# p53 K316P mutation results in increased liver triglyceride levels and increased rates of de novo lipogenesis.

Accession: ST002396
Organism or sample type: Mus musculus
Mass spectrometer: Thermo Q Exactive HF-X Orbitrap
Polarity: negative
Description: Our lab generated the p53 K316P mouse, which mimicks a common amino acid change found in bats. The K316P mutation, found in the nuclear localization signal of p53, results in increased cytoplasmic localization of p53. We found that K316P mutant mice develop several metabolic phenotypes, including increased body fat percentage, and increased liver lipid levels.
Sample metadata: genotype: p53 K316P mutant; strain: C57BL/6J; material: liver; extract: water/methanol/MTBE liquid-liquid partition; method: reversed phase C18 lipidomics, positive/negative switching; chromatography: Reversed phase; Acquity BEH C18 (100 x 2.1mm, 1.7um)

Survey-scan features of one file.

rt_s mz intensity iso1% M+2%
200 413.0040 1.2e5 - -
201 708.2439 3.3e5 - -
201 508.3320 2.4e5 - -
201 528.3098 1.9e5 - -
201 609.3219 1.4e5 - -
201 525.0178 1.1e5 - -
202 564.3447 2.7e5 - -
202 625.2327 2.4e5 - -
202 376.9855 1.1e5 - -
204 580.2353 5.5e5 33 -
204 1530.9940 4.3e5 104 -
204 1103.6506 3.5e5 64 -
204 1061.6798 3.2e5 53 -
204 530.3025 3.2e5 - -
204 481.2579 3.2e5 - -
204 640.2561 3.1e5 - -
204 947.6116 3.0e5 - -
204 1171.6380 2.7e5 - -
204 1135.5877 2.6e5 - -
204 1666.9660 2.1e5 - -
204 676.3069 1.8e5 - -
204 341.0038 1.7e5 - -
204 1075.0734 1.5e5 - -
204 216.9890 1.5e5 - -
204 1068.7224 1.4e5 - -
204 427.0014 1.1e5 - -
205 608.3192 6.0e5 - -
205 258.0206 2.3e5 - -
205 418.9945 1.2e5 - -
205 481.0105 1.1e5 - -
205 343.0001 1.0e5 - -
206 862.6090 4.3e5 - -
206 279.1637 7.5e4 - -
208 671.2685 5.8e5 34 33
208 698.2871 2.5e5 - -
208 861.6136 1.2e5 - -
208 332.9977 1.1e5 - -
208 264.9907 1.1e5 - -
208 280.9845 8.3e4 - -
209 685.5019 1.3e5 - -
211 288.2928 2.5e5 - -
211 863.6077 1.8e5 - -
211 864.5157 1.1e5 - -
211 314.9873 1.0e5 - -
211 428.9974 9.8e4 - -
212 592.3635 1.4e5 - -
212 512.3631 1.3e5 - -
213 843.0668 1.3e5 - -
213 350.9886 1.2e5 - -
215 520.2666 1.3e5 - -
215 1765.9482 1.1e5 - -
216 552.2036 1.6e5 - -
216 368.9974 7.5e4 - -
218 433.0101 8.4e4 - -
218 354.2042 8.4e4 - -
218 322.9933 8.2e4 - -
219 425.2585 9.2e4 - -
219 364.9840 7.0e4 - -
220 519.0268 1.0e5 - -
220 347.0127 1.0e5 - -
220 204.9891 9.1e4 - -
220 487.0015 8.7e4 - -
220 252.9900 6.7e4 - -
222 484.3323 2.1e5 - -
222 218.7554 1.9e5 - -
222 585.2637 1.4e5 - -
222 300.9913 1.3e5 - -
222 248.9957 1.2e5 - -
222 466.9954 9.0e4 - -
222 315.0071 8.1e4 - -
222 367.0192 7.7e4 - -
222 328.9842 6.9e4 - -
223 439.0010 9.8e4 - -
223 338.9880 9.8e4 - -
223 301.2174 9.6e4 - -
223 259.0009 7.7e4 - -
225 553.3260 2.2e5 - -
225 218.7469 1.6e5 - -
225 546.2823 1.4e5 - -
225 432.9923 1.1e5 - -
225 578.2194 1.0e5 - -
225 246.9999 8.9e4 - -
225 268.9855 8.4e4 - -
225 326.9886 7.7e4 - -
225 329.0034 6.8e4 - -
225 511.0007 6.7e4 - -
225 299.2591 6.6e4 - -
225 387.0063 6.6e4 - -
226 320.9973 1.2e5 - -
226 525.0175 1.1e5 - -
226 455.0135 1.0e5 - -
226 405.0165 9.7e4 - -
226 505.0111 9.4e4 - -
226 512.9979 7.8e4 - -
227 391.0011 1.3e5 - -
227 379.0009 1.2e5 - -
227 368.9984 9.9e4 - -
227 376.9854 8.7e4 - -
227 495.0074 8.4e4 - -
227 361.0097 8.3e4 - -
